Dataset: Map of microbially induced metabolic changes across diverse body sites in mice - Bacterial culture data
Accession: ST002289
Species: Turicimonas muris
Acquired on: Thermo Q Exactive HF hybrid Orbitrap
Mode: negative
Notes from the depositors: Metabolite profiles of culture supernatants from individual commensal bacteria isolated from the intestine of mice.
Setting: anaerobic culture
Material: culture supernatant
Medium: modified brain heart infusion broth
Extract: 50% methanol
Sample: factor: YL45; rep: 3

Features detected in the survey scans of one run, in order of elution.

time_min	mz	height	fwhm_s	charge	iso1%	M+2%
6.70	398.693	4.7e4	9	-	-	-
6.70	197.755	2.9e4	5	-	-	-
6.70	242.789	2.8e4	8	-	-	-
6.70	532.581	2.7e4	7	-	-	-
6.70	590.539	2.7e4	8	-	-	-
6.70	240.792	2.6e4	9	-	-	-
6.70	304.741	2.5e4	8	-	-	-
6.70	195.759	2.5e4	7	-	-	-
6.70	362.700	2.4e4	7	-	-	-
6.70	184.831	2.3e4	7	-	-	-
6.70	390.707	2.3e4	8	-	-	-
6.70	164.796	2.1e4	7	-	-	-
6.70	652.492	2.1e4	4	-	-	-
6.70	211.873	2.0e4	6	-	-	-
6.70	180.859	2.0e4	7	-	-	-
6.70	650.495	1.8e4	8	-	-	-
6.70	638.515	1.7e4	8	-	-	-
6.70	244.786	1.6e4	8	-	-	-
6.70	159.844	1.6e4	8	-	-	-
6.70	199.751	1.5e4	4	-	-	-
6.70	455.690	1.4e4	3	-	-	-
6.70	478.147	1.3e4	2	-	-	-
6.70	524.595	1.3e4	7	-	-	-
6.70	422.655	1.2e4	7	-	-	-
6.70	153.868	1.2e4	5	-	-	-
6.70	552.549	1.2e4	6	-	-	-
6.71	444.672	8.6e4	10	-	-	-
6.71	458.649	8.5e4	8	-	-	-
6.71	125.873	8.0e4	8	-	-	-
6.71	214.835	7.7e4	9	-	-	-
6.71	442.675	7.7e4	10	-	-	-
6.71	358.706	7.3e4	7	-	-	-
6.71	404.684	6.7e4	8	-	-	-
6.71	382.719	6.4e4	8	-	-	-
6.71	462.643	6.1e4	9	-	-	-
6.71	360.703	5.7e4	8	-	-	-
6.71	446.669	5.6e4	9	-	-	-
6.71	578.560	5.6e4	8	-	-	-
6.71	476.619	5.3e4	8	-	-	-
6.71	156.877	4.6e4	9	-	-	-
6.71	574.565	4.2e4	9	-	-	-
6.71	522.598	4.1e4	6	-	-	-
6.71	558.591	3.4e4	8	-	-	-
6.71	592.536	3.2e4	9	-	-	-
6.71	562.585	3.2e4	10	-	-	-
6.71	440.678	3.1e4	10	-	-	-
6.71	414.667	2.9e4	8	-	-	-
6.71	580.557	2.9e4	9	-	-	-
6.71	536.575	2.8e4	8	-	-	-
6.71	332.749	2.8e4	8	-	-	-
6.71	324.932	2.6e4	5	-	-	-
6.71	596.531	2.5e4	6	-	-	-
6.71	336.168	2.5e4	16	-	-	-
6.71	410.719	2.4e4	14	-	-	-
6.71	138.859	2.3e4	8	-	-	-
6.71	634.521	2.2e4	8	-	-	-
6.71	348.723	2.1e4	8	-	-	-
6.71	493.950	2.1e4	8	-	-	-
6.71	119.946	2.1e4	15	-	-	-
6.71	538.572	2.0e4	6	-	-	-
6.71	509.923	1.5e4	5	-	-	-
6.71	178.858	1.4e4	7	-	-	-
6.71	582.553	1.4e4	7	-	-	-
6.71	492.593	1.3e4	6	-	-	-
6.71	530.584	1.2e4	6	-	-	-
6.71	316.721	1.2e4	4	-	-	-
6.72	330.752	1.2e5	9	-	-	-
6.72	288.767	1.1e5	8	-	-	-
6.72	516.607	5.9e4	9	-	-	-
6.72	380.030	5.6e4	12	-	-	-
6.72	500.633	5.5e4	8	-	-	-
6.72	504.627	4.9e4	10	-	-	-
6.72	495.947	3.2e4	10	-	-	-
6.72	464.640	3.0e4	8	-	-	-
6.72	420.658	2.9e4	7	-	-	-
6.72	220.797	2.6e4	9	-	-	-
6.72	164.875	2.6e4	8	-	-	-
6.72	218.799	2.4e4	9	-	-	-
6.72	506.624	2.4e4	10	-	-	-
6.72	498.636	2.0e4	10	-	-	-
6.72	439.985	1.9e4	8	-	-	-
6.72	553.905	1.8e4	10	-	-	-
6.72	572.568	1.6e4	7	-	-	-
6.72	321.074	1.5e4	14	-	-	-
6.72	222.794	1.4e4	8	-	-	-
6.72	694.476	1.3e4	4	-	-	-
6.72	434.635	1.3e4	6	-	-	-
6.72	257.113	1.3e4	8	-	-	-
6.73	378.033	8.4e4	12	-	-	-
6.73	502.630	6.5e4	9	-	-	-
6.73	576.562	5.4e4	9	-	-	-
6.73	221.902	5.0e4	10	-	-	-
6.73	560.588	4.9e4	10	-	-	-
6.73	437.988	4.7e4	10	-	-	-
6.73	215.867	3.4e4	9	-	-	-
6.73	429.197	3.1e4	4	-	-	-
6.73	299.972	3.0e4	5	-	-	-
6.73	322.935	2.7e4	5	-	-	-
6.73	200.047	2.5e4	5	-	-	-
6.73	217.864	2.3e4	5	-	-	-
